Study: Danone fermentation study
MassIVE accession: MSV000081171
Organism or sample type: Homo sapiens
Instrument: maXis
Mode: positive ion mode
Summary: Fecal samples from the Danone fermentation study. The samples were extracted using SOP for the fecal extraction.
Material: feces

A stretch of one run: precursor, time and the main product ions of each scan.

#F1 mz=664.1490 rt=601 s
M/Z	height [%]
81.030	40
87.044	32
117.091	98
157.104	32
157.118	33
186.126	30
215.148	58
233.175	35
244.168	39
247.829	55
267.175	36
273.187	40
305.872	42
313.198	31
325.220	35
331.209	29
380.751	33
389.250	76
409.264	75
438.289	57
447.293	100
467.313	49
496.332	47
505.333	73
563.372	45
621.420	58
661.456	32
661.527	33

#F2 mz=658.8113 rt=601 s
M/Z	height [%]
81.031	52
115.074	31
117.092	71
175.133	64
186.125	67
215.146	65
233.177	33
247.830	86
267.173	57
305.871	37
306.206	41
351.223	35
371.254	34
380.249	43
389.248	70
409.267	71
409.773	39
438.290	50
438.791	31
447.296	100
467.303	34
467.809	34
497.325	31
505.331	36
525.346	35
563.374	39
621.414	63
655.529	35

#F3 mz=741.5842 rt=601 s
M/Z	height [%]
87.043	3
101.070	4
209.153	2
268.236	4
329.286	3
339.219	4
403.175	2
411.353	4
425.205	2
427.278	3
431.279	3
438.277	3
453.291	3
455.274	4
457.287	3
459.336	3
461.310	3
646.954	3
686.426	3
737.553	3
738.490	9
738.557	9
738.749	3
738.830	3
739.475	7
739.552	14
739.819	5
741.583	100

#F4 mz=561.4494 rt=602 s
M/Z	height [%]
91.053	7
101.063	8
119.088	7
121.107	5
135.108	5
249.146	51
250.148	20
251.151	6
264.272	25
280.263	6
282.286	9
310.292	6
310.323	10
311.322	6
338.118	7
418.333	8
493.347	7
515.311	15
515.337	15
536.364	6
542.491	8
546.522	15
553.991	6
559.382	100
559.470	10
559.515	42
559.863	7
561.447	75

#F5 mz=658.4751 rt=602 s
M/Z	height [%]
81.032	68
99.080	49
115.075	50
117.091	94
175.132	75
186.126	75
233.175	75
247.829	88
248.166	90
267.179	75
273.184	64
286.859	63
305.871	63
317.176	49
325.221	51
331.209	62
351.223	45
380.246	64
389.254	57
409.272	76
438.288	88
447.296	58
467.307	91
496.329	100
505.327	62
525.349	45
563.377	61
655.497	46

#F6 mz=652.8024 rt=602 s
M/Z	height [%]
87.044	4
101.096	2
108.085	6
115.075	5
117.092	8
166.129	2
175.132	4
177.126	2
186.124	4
195.147	2
195.805	2
206.143	3
215.145	5
233.179	4
253.188	3
317.171	3
330.223	2
337.106	100
338.108	12
339.105	3
369.242	4
371.242	2
389.245	3
505.343	4
621.408	2
649.416	2
649.463	3
650.485	3

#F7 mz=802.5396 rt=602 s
M/Z	height [%]
87.045	17
139.115	6
156.095	7
175.135	9
203.128	13
229.138	8
258.166	7
275.163	7
316.204	7
330.704	7
349.257	7
402.360	6
485.296	8
545.370	6
639.498	16
714.490	6
737.291	6
737.574	8
787.541	7
799.222	7
799.542	15
799.625	21
800.561	51
800.605	25
800.673	8
800.887	39
801.039	9
802.538	100

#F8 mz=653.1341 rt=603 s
M/Z	height [%]
87.044	4
99.081	6
108.086	17
117.090	4
137.109	5
157.129	4
166.129	5
175.135	6
186.122	3
215.145	3
233.174	6
244.175	2
317.171	6
329.204	3
337.106	100
338.107	17
339.113	7
343.222	2
369.239	5
397.284	2
447.296	4
505.335	4
558.425	2
563.382	3
583.389	3
650.510	3
651.462	3
651.501	7

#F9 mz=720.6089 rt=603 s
M/Z	height [%]
87.044	10
108.089	5
228.140	6
258.150	5
385.148	8
387.248	5
394.786	8
397.277	8
399.220	6
437.018	6
465.334	10
512.676	7
570.047	5
609.393	11
649.571	19
664.503	5
667.465	61
667.795	47
668.064	9
668.115	14
668.457	19
716.567	6
717.529	12
717.548	14
718.484	9
718.564	11
720.607	100

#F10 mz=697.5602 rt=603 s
M/Z	height [%]
81.029	6
82.943	5
87.045	4
132.059	5
144.095	3
186.127	5
256.238	4
337.107	4
340.289	4
380.257	4
387.249	4
391.258	5
416.755	3
458.505	4
611.892	4
633.908	5
640.501	4
662.603	3
679.438	4
693.973	4
694.449	4
694.576	5
694.972	8
695.233	7
695.521	20
695.736	4
695.990	7
697.559	100

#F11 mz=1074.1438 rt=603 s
M/Z	height [%]
337.105	3
351.251	4
824.780	3
837.470	3
878.577	3
965.644	3
988.453	3
988.541	3
988.668	21
988.740	4
988.840	3
989.166	30
989.244	4
989.689	100
989.979	5
990.184	81
990.443	3
990.527	3
990.690	52
991.189	29
991.426	3
991.701	7
997.158	3
1067.144	3
1069.639	3
1070.088	3
1071.229	3
1071.416	4

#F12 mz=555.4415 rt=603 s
M/Z	height [%]
87.039	4
89.061	4
99.076	4
101.073	4
115.966	4
142.941	7
198.126	4
201.175	4
215.107	16
215.139	5
216.103	5
218.917	6
221.141	4
243.135	7
298.252	4
342.200	4
511.284	5
513.988	8
552.122	5
552.398	7
552.468	10
552.626	6
553.220	4
553.275	5
553.346	31
553.460	5
553.850	11
555.434	100

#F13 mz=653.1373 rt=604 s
M/Z	height [%]
99.080	6
101.098	3
108.086	9
115.074	7
117.091	10
137.107	6
159.138	3
175.134	6
177.124	4
195.802	3
206.145	4
215.151	4
233.178	3
277.180	3
317.173	5
337.106	100
338.109	23
339.117	5
343.229	5
360.252	3
367.226	3
372.258	3
447.305	3
563.366	3
649.567	3
650.444	3
651.444	5
651.512	7

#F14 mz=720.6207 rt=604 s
M/Z	height [%]
101.077	11
123.082	6
175.121	5
409.779	5
412.274	5
469.289	6
484.776	5
503.369	5
607.383	6
609.394	13
612.425	11
642.747	5
649.560	9
659.546	7
666.828	6
667.383	7
667.449	23
667.794	45
668.123	34
668.443	7
689.466	6
717.538	26
718.485	9
718.539	9
718.619	5
720.615	100

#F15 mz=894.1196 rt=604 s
M/Z	height [%]
233.178	12
295.200	8
297.171	7
330.214	7
365.141	12
447.280	7
611.398	15
613.421	9
614.402	12
616.407	8
692.699	9
723.543	12
726.611	7
733.378	8
816.543	7
841.573	13
841.938	15
842.589	11
853.588	8
873.599	8
890.609	7
890.651	7
890.691	8
891.141	21
891.658	43
892.147	21
892.574	7
894.121	100

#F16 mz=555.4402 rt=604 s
M/Z	height [%]
81.069	4
87.042	6
115.036	4
135.079	4
145.085	4
159.114	3
164.892	4
175.131	3
183.068	4
215.103	20
218.922	6
231.233	3
246.976	3
318.203	4
335.769	3
337.106	6
423.117	3
431.373	4
530.348	4
551.627	3
552.483	6
552.636	6
553.263	5
553.341	21
553.657	6
553.800	5
553.849	22
555.437	100

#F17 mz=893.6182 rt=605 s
M/Z	height [%]
99.075	6
203.125	5
206.138	5
209.134	6
216.177	6
229.150	6
365.127	12
419.240	6
510.357	6
511.367	6
613.400	6
615.436	5
723.580	11
724.532	7
724.601	5
838.634	5
839.676	5
840.911	7
842.251	5
861.562	5
873.095	5
889.625	8
889.689	5
891.138	14
891.637	17
893.621	100

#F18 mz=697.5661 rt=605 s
M/Z	height [%]
81.032	3
142.134	3
257.137	2
266.146	3
295.848	2
296.895	2
338.111	3
357.224	2
365.741	2
387.225	3
389.230	3
413.266	3
438.301	2
439.295	3
497.189	2
562.522	2
635.510	3
658.400	2
680.608	3
694.541	3
694.963	8
695.232	5
695.351	2
695.472	4
695.534	9
695.732	3
695.977	4
697.559	100

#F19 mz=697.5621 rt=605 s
M/Z	height [%]
94.041	3
205.169	3
229.118	3
304.210	3
323.201	3
331.226	2
337.107	5
357.406	2
365.132	3
389.227	4
409.264	3
409.774	2
411.256	3
508.777	2
512.265	2
584.405	2
622.387	2
668.142	3
673.069	3
694.002	2
694.536	6
694.985	2
695.472	6
695.517	14
695.599	2
695.802	4
695.975	6
697.559	100

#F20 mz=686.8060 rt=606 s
M/Z	height [%]
87.044	10
233.171	15
333.155	13
351.219	8
363.917	11
385.235	16
386.232	13
389.265	10
401.246	15
403.247	8
409.198	8
438.289	8
471.381	19
496.345	12
501.297	8
562.530	7
667.451	54
667.790	21
668.118	10
668.451	13
679.462	12
683.439	20
683.527	31
684.472	13
684.534	18
684.822	17
685.140	16
686.798	100

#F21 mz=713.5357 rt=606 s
M/Z	height [%]
87.043	6
117.089	4
195.147	3
265.253	4
277.172	3
281.192	3
389.264	5
401.230	73
402.228	11
410.257	3
447.295	4
455.325	5
493.994	3
529.440	3
566.555	4
585.428	3
667.788	8
671.439	5
709.565	5
709.633	4
710.494	8
710.549	8
710.815	23
711.141	21
711.478	21
711.557	18
711.813	8
713.532	100

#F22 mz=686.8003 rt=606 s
M/Z	height [%]
101.070	8
117.087	19
186.125	10
233.173	15
266.840	8
351.243	10
387.247	9
389.257	7
401.237	10
403.246	17
404.247	7
409.266	10
437.280	7
475.821	10
561.363	13
667.789	41
679.106	8
679.452	13
683.533	23
684.376	10
684.458	14
684.507	11
685.169	14
686.801	100

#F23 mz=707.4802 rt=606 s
M/Z	height [%]
90.977	7
183.082	5
222.132	4
233.171	4
325.889	4
337.279	5
365.134	75
366.142	14
389.246	5
401.226	10
425.228	4
561.346	4
637.546	7
639.354	4
639.497	100
640.504	47
641.498	8
704.406	5
704.464	6
704.534	6
704.976	8
705.399	4
705.462	14
705.506	11
705.567	14
705.640	5
705.810	4
705.958	5

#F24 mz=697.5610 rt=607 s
M/Z	height [%]
80.949	7
87.047	6
99.080	4
119.961	4
157.121	6
242.823	3
256.236	4
330.208	3
337.089	3
357.205	4
383.216	4
387.812	4
389.229	5
391.256	3
397.392	3
404.264	4
579.363	3
628.510	3
639.490	12
642.502	3
673.291	4
677.123	4
694.454	5
695.445	3
695.533	22
695.738	6
695.982	4
697.557	100

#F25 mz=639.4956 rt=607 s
M/Z	height [%]
89.062	4
91.056	3
115.076	3
133.072	3
159.099	3
175.134	3
229.144	3
299.162	4
325.196	11
326.197	4
329.205	3
337.112	7
357.238	4
438.768	4
525.373	3
582.391	3
596.356	3
622.421	5
625.480	3
636.472	8
636.529	3
636.938	3
637.301	3
637.440	10
637.522	10
637.688	3
637.936	9
639.498	100

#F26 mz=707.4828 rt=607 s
M/Z	height [%]
90.976	6
101.072	6
141.094	3
187.147	2
207.104	3
337.244	2
365.135	35
365.961	4
366.136	15
367.141	3
401.229	3
451.286	2
455.319	4
551.452	2
621.415	3
639.397	5
639.498	100
640.502	51
641.507	12
668.115	2
703.517	3
704.491	4
705.207	3
705.433	5
705.475	12
705.551	9
705.739	2
705.798	5

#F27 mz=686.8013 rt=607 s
M/Z	height [%]
117.092	7
175.134	12
186.124	6
244.167	7
267.184	5
387.238	7
404.246	7
409.262	6
467.299	5
468.179	6
516.342	6
619.412	10
667.455	7
667.795	6
679.450	7
683.452	14
683.544	10
684.456	6
684.491	8
684.535	8
684.803	13
686.800	100

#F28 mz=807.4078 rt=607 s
M/Z	height [%]
87.043	5
101.071	4
117.091	6
215.146	4
240.078	4
243.184	9
276.841	4
333.203	5
410.219	4
436.225	4
639.495	100
640.307	5
640.501	58
641.495	10
642.501	6
689.562	4
722.484	4
802.881	5
803.212	27
803.552	40
803.646	6
803.869	9
804.227	4
804.541	6
804.601	8
805.014	4
805.544	19
805.645	5

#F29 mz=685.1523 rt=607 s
M/Z	height [%]
87.045	38
97.062	35
115.071	40
186.122	43
215.149	48
243.158	58
247.829	47
267.177	38
267.847	42
286.864	34
337.107	38
387.234	47
409.278	33
438.292	33
447.294	53
466.799	60
498.691	31
505.339	37
561.357	31
621.422	35
667.469	49
677.180	35
682.440	72
683.405	35
683.448	71
683.533	100

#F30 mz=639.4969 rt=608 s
M/Z	height [%]
87.043	2
137.098	3
221.141	4
228.821	4
232.136	2
294.166	2
294.240	2
299.159	4
303.185	2
319.182	4
325.201	9
337.104	10
337.269	5
338.115	4
339.098	2
343.223	3
357.231	4
552.246	2
636.497	4
636.546	3
636.900	5
636.928	5
637.446	9
637.497	8
637.534	14
637.748	4
637.948	8
639.500	100
